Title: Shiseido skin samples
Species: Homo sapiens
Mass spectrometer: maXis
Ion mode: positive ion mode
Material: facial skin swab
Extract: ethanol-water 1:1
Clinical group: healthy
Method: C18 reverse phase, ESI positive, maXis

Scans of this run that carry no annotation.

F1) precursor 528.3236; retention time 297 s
m/e  abundance [%]
528.3174  100.0
133.0847  29.4
177.1107  27.7
253.1706  18.8
161.1166  17.7
131.1067  17.5
89.0592  16.1
147.1007  15.4
507.9897  12.5
117.0987  12.4
431.2158  10.5
464.7983  10.5
481.2487  10.2
134.0932  9.9
118.0956  9.8
424.4861  9.7
180.1151  9.2
353.2253  8.7

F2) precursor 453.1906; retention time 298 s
m/e  abundance [%]
453.1905  100.0
89.0582  30.2
413.2561  29.9
426.8540  29.9
189.0946  29.7
280.9299  28.2
205.1451  27.7
176.1017  26.0
295.3186  23.2
395.1822  23.2
243.1530  22.9
178.1128  21.8
224.8927  21.2
157.0901  20.9
451.4968  20.3
387.1732  19.8
416.2516  19.5
296.2107  18.9

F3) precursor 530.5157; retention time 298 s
m/e  abundance [%]
528.3226  100.0
507.4906  51.6
509.9977  47.6
133.0873  45.3
528.8207  38.5
384.1355  37.7
350.7177  37.4
520.3904  36.8
147.0982  33.7
254.9137  33.4
498.4849  33.2
135.1084  32.0
377.4673  31.7
527.6561  31.2
483.7354  29.7
451.5023  27.8
512.9089  25.2
177.1134  24.9

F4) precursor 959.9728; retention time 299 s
m/e  abundance [%]
959.9651  100.0
209.0861  13.6
670.1706  11.9
715.4236  10.8
798.4839  10.4
379.1421  8.8
885.5109  8.8
247.0986  8.6
809.0474  8.4
940.9857  8.4
948.4388  7.9
359.2257  7.8
621.7389  7.8
627.3569  7.8
365.2268  7.7
581.1550  7.6
320.6931  7.1
857.3098  7.1

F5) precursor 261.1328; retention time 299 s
m/e  abundance [%]
261.1321  100.0
219.1781  2.9

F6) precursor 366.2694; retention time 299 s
m/e  abundance [%]
366.2694  100.0
348.2572  68.0
156.0729  39.2
349.2614  26.1
321.1258  25.3
359.8751  24.0
260.1151  23.2
308.9130  22.1
210.1147  20.6
280.1936  19.4
110.0722  18.7
350.2599  18.7
348.0354  18.5
193.0554  18.3
202.1665  17.7
363.1292  15.8
301.8780  14.5
224.1248  12.8

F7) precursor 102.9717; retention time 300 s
m/e  abundance [%]
99.5324  100.0
97.0307  47.9
79.0159  19.1

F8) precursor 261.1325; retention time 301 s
m/e  abundance [%]
261.1324  100.0
251.9128  5.6
224.9292  3.0

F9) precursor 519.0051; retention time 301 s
m/e  abundance [%]
103.0764  100.0
498.4929  66.8
147.1047  65.1
507.4901  58.4
133.0892  46.8
89.0584  37.5
177.1098  36.9
517.2944  25.0
249.1436  24.1
451.8726  23.1
265.1676  21.8
376.8661  19.8
442.5084  19.6
339.2470  19.2
446.3998  19.0
382.2566  18.7
275.1696  18.3
234.1542  18.1

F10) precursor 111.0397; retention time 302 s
m/e  abundance [%]
88.0217  100.0
100.0321  38.9
108.9302  8.6

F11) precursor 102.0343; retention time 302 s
m/e  abundance [%]
97.0272  100.0
88.0244  80.3
90.5261  56.7
99.5309  34.4
84.9577  17.8
91.6692  10.5

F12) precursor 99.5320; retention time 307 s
m/e  abundance [%]
91.0288  100.0
88.0256  83.3
96.0058  82.5
97.0262  76.3
98.0252  12.3

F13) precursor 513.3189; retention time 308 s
m/e  abundance [%]
513.3154  100.0
511.3361  16.8
103.0748  16.5
177.1137  14.8
511.3080  14.7
131.1075  12.1
510.3092  8.4
117.0917  8.2
147.1012  8.2
510.8169  7.9
161.1175  7.6
246.1532  5.6
133.0855  5.1
129.0874  5.0
466.8309  4.6
508.0118  4.5
401.8301  4.4
98.0290  3.9

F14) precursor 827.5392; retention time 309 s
m/e  abundance [%]
827.5346  100.0
825.9635  3.2
687.7325  2.5
649.8702  2.4
469.3179  2.1
554.7920  2.0
655.3095  1.9
389.7483  1.9
689.0366  1.9
637.7564  1.9
243.1169  1.8
728.6614  1.7
697.0699  1.6
597.2081  1.5
605.2740  1.5
297.1452  1.5
205.1471  1.4
771.4198  1.3

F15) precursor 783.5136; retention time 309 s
m/e  abundance [%]
783.5082  100.0
780.5825  3.9
779.5408  2.8
781.4771  2.4
578.3052  2.2
780.2751  2.0
475.2930  1.9
121.0085  1.8
614.3998  1.6
263.0717  1.6
295.0987  1.6
764.7297  1.5
500.5845  1.5
294.2122  1.4
603.2161  1.4
670.6970  1.4
375.2466  1.4
559.8021  1.4

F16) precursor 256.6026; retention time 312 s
m/e  abundance [%]
236.0905  100.0
245.0928  92.0
254.1016  74.7
135.0868  41.4
140.9892  32.1
147.0404  28.9
178.0580  28.3
239.1583  28.1
181.0761  27.6
169.0506  26.6
143.0336  22.4
233.0596  21.1
226.0246  20.7
219.2029  20.5
160.0470  20.3
191.0192  20.3
177.0974  18.8
230.1618  17.5

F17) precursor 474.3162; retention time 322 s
m/e  abundance [%]
117.0902  100.0
161.1174  69.0
103.0750  54.3
191.1278  46.3
147.1017  41.7
205.1412  35.5
213.1212  23.9
177.1110  22.4
121.0856  22.1
329.1935  16.9
227.0975  16.6
431.2571  16.0
104.1281  15.8
238.1415  14.9
172.1076  14.8
239.0937  14.2
223.1452  13.9
438.2768  13.9

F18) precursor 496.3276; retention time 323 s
m/e  abundance [%]
117.0911  100.0
103.0750  65.3
133.0851  56.7
147.1019  41.2
177.1131  39.8
89.0595  36.2
191.1240  24.5
206.1468  17.4
89.0772  15.8
161.1158  15.7
129.0918  13.5
303.1730  13.5
80.0532  12.4
248.0926  11.5
455.8095  11.5
311.1883  10.8
219.1596  10.7
299.1450  10.7

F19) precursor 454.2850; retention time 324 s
m/e  abundance [%]
454.2846  100.0
103.0750  31.9
451.8059  20.3
133.0864  18.8
177.1118  15.2
161.1250  15.0
437.0237  14.0
138.0962  11.7
263.2016  11.7
159.0371  11.1
401.2134  11.1
117.0897  10.8
141.0772  10.7
147.1053  10.5
279.1822  10.4
81.0308  10.2
191.1237  10.2
173.0567  10.1

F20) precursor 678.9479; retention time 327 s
m/e  abundance [%]
678.9448  100.0
117.0906  86.5
103.0762  70.9
161.1188  57.4
133.0865  47.0
147.1017  28.5
191.1285  26.0
177.1121  24.4
221.1421  23.7
205.1406  22.3
676.9600  22.2
131.1045  21.6
158.0964  20.2
101.0602  19.4
676.4561  17.3
465.7195  16.5
175.1276  16.4
213.1076  16.0

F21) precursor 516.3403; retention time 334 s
m/e  abundance [%]
103.0750  100.0
117.0921  62.9
89.0583  47.7
147.1025  39.1
177.1142  33.4
249.1695  26.8
161.1169  26.0
205.1486  22.7
133.0867  17.6
131.1073  16.6
87.0796  14.7
207.1548  12.6
289.1794  9.9
148.1089  9.6
232.1416  9.5
189.1234  9.3
101.0601  9.2
431.2649  9.2

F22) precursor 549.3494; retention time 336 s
m/e  abundance [%]
549.3412  100.0
547.3606  13.3
547.3273  13.1
131.1044  11.1
133.0912  10.1
546.8325  8.8
267.1809  7.8
526.9897  7.8
519.5136  7.5
441.3305  7.3
541.6416  7.2
275.9010  7.1
392.2023  6.9
147.1045  6.5
161.1125  6.4
307.1202  6.3
203.7715  6.1
202.0871  6.1

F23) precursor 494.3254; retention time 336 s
m/e  abundance [%]
103.0761  100.0
117.0926  94.4
147.1007  91.4
191.1271  57.9
129.0891  47.7
101.0611  37.6
133.0881  33.0
177.1134  32.8
131.1058  31.4
299.1603  25.2
161.1189  24.3
379.2574  24.1
373.2230  23.8
205.1474  23.6
461.2845  23.6
125.0897  22.8
330.8673  22.1
278.8293  20.1

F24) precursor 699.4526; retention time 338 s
m/e  abundance [%]
117.0920  100.0
103.0769  94.8
161.1186  72.8
191.1240  55.5
133.0880  40.6
147.1013  38.0
162.1208  33.2
697.4192  26.8
89.0644  26.2
239.1480  24.9
205.1485  24.3
249.1727  22.5
219.1577  16.8
125.1176  16.4
403.2378  15.4
148.1206  14.8
235.1543  14.0
263.1886  13.9

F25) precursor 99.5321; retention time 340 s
m/e  abundance [%]
79.0167  100.0
90.5228  67.0
86.5569  18.6

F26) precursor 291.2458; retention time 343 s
m/e  abundance [%]
291.2454  100.0
209.1626  19.9
121.1473  15.5
93.0675  14.6
149.1293  14.5
181.1711  14.3
250.9307  14.3
192.0888  14.0
193.9456  13.8
284.9301  13.8
175.1449  13.6
235.1761  13.5
273.1252  13.5
181.0457  12.7
133.1018  11.3
101.0616  10.7
129.0501  10.5
278.9221  5.8

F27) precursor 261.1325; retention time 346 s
m/e  abundance [%]
261.1321  100.0
203.9124  10.5
230.9313  6.4
184.1068  6.2
184.9525  5.3
237.9983  4.9
225.2218  4.2
201.0724  2.9

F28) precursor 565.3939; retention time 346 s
m/e  abundance [%]
117.0917  100.0
103.0750  88.3
133.0870  38.3
191.1275  34.5
131.1075  30.5
177.1083  21.4
161.1126  20.3
205.1440  17.5
147.1045  16.7
519.3158  16.1
544.6699  15.5
325.2256  14.8
209.1237  14.7
481.3792  14.1
145.0879  13.9
562.3447  13.4
203.0655  13.0
263.1956  12.9

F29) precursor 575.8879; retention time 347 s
m/e  abundance [%]
131.1068  100.0
313.2708  57.9
489.3156  57.6
213.1806  53.6
575.8850  52.1
393.3421  41.5
318.2023  40.6
117.0984  38.3
293.9017  38.0
451.8184  37.2
477.3358  36.9
133.0871  34.0
501.3170  32.6
311.1938  31.7
87.0429  30.0
172.1034  29.4
560.9287  28.8
250.1048  28.2

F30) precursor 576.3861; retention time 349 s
m/e  abundance [%]
103.0748  100.0
191.1291  67.4
479.2877  62.3
527.9470  60.0
421.9054  57.7
573.4014  55.4
194.1195  53.0
415.8087  51.6
258.1942  49.8
426.3180  47.9
392.8352  45.1
117.0877  44.7
178.1140  44.7
211.1489  44.2
549.4872  43.3
573.7921  43.3
508.3147  41.9
243.1095  40.9
